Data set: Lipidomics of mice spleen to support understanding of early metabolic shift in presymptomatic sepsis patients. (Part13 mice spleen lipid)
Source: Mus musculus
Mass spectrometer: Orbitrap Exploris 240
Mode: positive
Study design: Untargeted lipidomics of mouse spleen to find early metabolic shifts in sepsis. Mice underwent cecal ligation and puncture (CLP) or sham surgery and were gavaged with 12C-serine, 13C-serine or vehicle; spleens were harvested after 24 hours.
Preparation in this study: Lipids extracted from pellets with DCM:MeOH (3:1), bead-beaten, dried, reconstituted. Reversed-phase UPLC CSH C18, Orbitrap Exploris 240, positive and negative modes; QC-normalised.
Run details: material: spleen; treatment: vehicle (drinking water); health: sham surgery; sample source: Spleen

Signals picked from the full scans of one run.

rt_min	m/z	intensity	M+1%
10.56	554.176	4.6e5	-
10.56	875.491	4.5e5	-
10.56	356.070	4.0e5	-
10.56	357.067	3.2e5	-
10.57	203.086	1.5e6	-
10.57	748.544	4.7e5	-
10.57	851.521	3.0e5	-
10.58	745.556	1.1e6	33
10.58	1347.882	1.1e6	121
10.58	1384.973	6.8e5	103
10.58	737.632	4.7e5	-
10.58	1363.856	4.2e5	111
10.59	1101.264	2.6e5	-
10.59	463.131	2.6e5	-
10.59	238.099	2.2e5	-
10.60	1370.957	2.2e6	89
10.60	694.496	1.4e6	49
10.60	818.601	2.5e5	-
10.61	795.573	2.3e6	31
10.61	721.507	1.1e6	-
10.61	852.249	2.9e5	-
10.61	222.112	2.4e5	-
10.61	239.149	2.2e5	-
10.61	776.559	2.2e5	-
10.63	684.203	2.7e5	-
10.63	927.252	2.5e5	-
10.64	228.105	2.2e5	-
10.65	816.551	2.7e5	64
10.65	610.625	2.0e5	-
10.66	350.892	2.7e5	-
10.66	703.215	2.1e5	-
10.67	821.626	4.0e5	-
10.67	214.918	3.0e5	-
10.68	537.535	2.3e5	-
10.70	820.622	6.7e5	-
10.70	541.538	1.9e5	-
10.76	540.535	4.3e5	-
10.76	1013.264	4.1e5	88
10.76	1012.263	3.8e5	-
10.78	744.591	5.5e5	45
10.78	1042.302	2.8e5	-
10.86	850.252	3.4e5	-
10.86	776.232	2.2e5	-
10.86	415.212	2.1e5	-
10.86	777.232	2.0e5	-
10.86	758.571	1.9e5	-
10.88	775.604	5.5e5	-
10.89	839.218	2.3e5	-
10.90	822.637	1.7e6	51
10.90	855.150	2.0e5	81
10.90	876.267	1.8e5	88
10.91	774.601	1.1e6	-
10.91	862.251	6.2e5	68
10.93	634.541	1.3e6	46
10.93	742.573	4.4e5	43
10.93	1104.173	1.8e5	-
10.94	639.496	1.0e6	42
10.94	1106.171	1.8e5	58
10.96	836.617	6.9e5	52
10.96	766.536	5.1e5	52
10.97	655.470	8.3e5	48
10.97	662.572	4.3e5	43
10.98	794.608	5.1e5	52
10.98	676.589	1.9e5	48
11.00	1074.234	5.0e5	64
11.00	834.599	2.6e5	-
11.00	747.566	2.1e5	-
11.04	878.245	3.1e5	88
11.04	790.507	2.0e5	75
11.04	858.494	1.8e5	-
11.05	774.541	6.8e5	49
11.05	371.240	2.8e5	-
11.06	798.541	3.8e5	52
11.06	796.524	1.9e5	57
11.10	800.617	2.3e5	-
11.10	784.562	1.8e5	-
11.11	768.589	8.3e5	43
11.11	673.186	4.3e5	42
11.14	670.188	2.0e6	65
11.15	774.252	3.6e5	72
11.16	968.205	6.9e5	90
11.17	1086.249	1.9e5	98
11.18	1100.266	6.8e5	109
11.18	782.569	2.3e5	-
11.19	972.204	2.1e5	43
11.20	1044.204	2.0e6	94
11.20	1072.235	5.2e5	-
11.24	1073.236	4.8e5	-
11.25	838.632	1.4e6	54
11.27	824.616	8.2e5	49
11.30	778.573	1.3e6	52
11.38	851.253	2.3e5	-
11.39	676.529	1.9e5	36
11.43	855.150	6.0e5	86
11.43	817.193	4.2e5	71
11.43	876.267	1.8e5	81
11.44	862.251	1.0e6	79
11.46	712.289	1.0e6	68
11.50	1058.256	2.0e5	-
11.53	772.621	1.2e6	53
11.54	1059.257	2.1e5	90
11.55	754.575	1.4e6	48
11.58	864.648	3.3e5	-
11.60	984.237	6.1e5	99
11.67	822.637	4.7e5	53
11.67	774.253	3.1e5	68
11.73	702.543	1.8e6	41
11.73	734.570	7.8e5	47
11.73	800.616	6.6e5	46
11.73	760.585	5.9e5	40
11.73	1100.266	5.4e5	87
11.73	758.570	5.1e5	49
11.73	664.458	5.0e5	24
11.73	782.567	4.3e5	55
11.73	810.601	3.9e5	67
11.73	724.527	2.5e5	42
11.73	762.601	2.5e5	-
11.73	766.612	2.1e5	54
11.73	784.581	1.9e5	-
11.77	794.569	8.8e5	50
11.77	1048.201	4.9e5	46
11.78	1044.204	1.4e6	-
11.78	1074.234	3.5e5	-
11.79	780.590	6.3e5	53
11.82	770.569	1.7e6	49
11.82	1045.204	1.4e6	97
11.85	1072.234	3.2e5	103
11.85	1075.233	2.2e5	-
11.95	796.524	2.4e5	-
11.96	790.508	2.3e5	-
11.97	774.540	7.5e5	45
11.99	755.569	2.6e5	-
12.00	812.617	2.6e5	39
12.00	858.493	2.0e5	-
12.01	789.270	2.9e5	-
12.05	788.269	4.5e5	-
12.06	790.268	2.7e5	-
12.08	785.653	9.2e5	49
12.09	728.559	3.5e5	-
12.09	848.654	2.5e5	-
12.10	778.575	1.6e6	51
12.10	704.559	4.6e5	48
12.10	782.569	4.0e5	47
12.11	1026.281	4.4e5	88
12.11	864.648	2.5e5	-
12.12	1040.298	4.5e5	90
12.12	1005.166	3.7e5	88
12.13	1012.268	1.0e6	91
12.17	784.582	4.5e5	49
12.18	908.239	1.2e6	84
12.22	1044.204	1.8e6	96
12.25	1100.266	6.9e5	101
12.25	1073.236	3.1e5	100
12.25	1072.234	2.8e5	-
12.28	740.265	6.8e5	59
12.29	610.221	9.9e5	57
12.29	1134.254	3.6e5	103
12.29	1137.252	2.5e5	63
12.29	1190.315	2.2e5	99
12.33	1136.253	3.8e5	-
12.41	834.259	2.9e5	-
12.42	835.260	2.5e5	83
12.49	584.525	2.8e5	-
12.50	589.480	3.4e5	47
12.50	605.454	2.7e5	47
12.51	728.559	6.8e5	-
12.52	938.284	2.4e5	86
12.53	834.655	2.6e5	-
12.54	668.263	7.7e5	67
12.54	634.541	7.0e5	-
12.54	919.310	2.5e5	-
12.55	754.575	1.4e6	45
12.55	1102.266	4.0e5	-
12.55	729.563	3.1e5	50
12.55	299.062	2.6e5	-
12.55	777.234	2.3e5	-
12.56	920.330	1.7e6	86
12.56	948.361	1.3e6	83
12.56	933.324	5.2e5	-
12.56	655.470	4.0e5	46
12.56	815.213	2.6e5	73
12.56	1072.235	2.4e5	-
12.57	202.078	1.3e6	16
12.57	934.331	6.3e5	72
12.57	1073.238	3.1e5	71
12.57	355.070	2.8e5	-
12.57	1048.201	2.2e5	-
12.59	1045.204	7.1e5	-
12.59	833.651	5.1e5	-
12.59	639.496	5.1e5	42
12.59	1103.266	3.0e5	56
12.59	914.232	2.3e5	-
12.59	203.086	2.2e5	-
12.59	662.571	2.0e5	-
12.60	937.336	1.9e5	-
12.61	1100.266	4.8e5	97
12.61	810.599	4.7e5	-
12.61	635.544	2.7e5	41
12.62	913.233	4.2e5	-
12.62	915.228	1.9e5	-
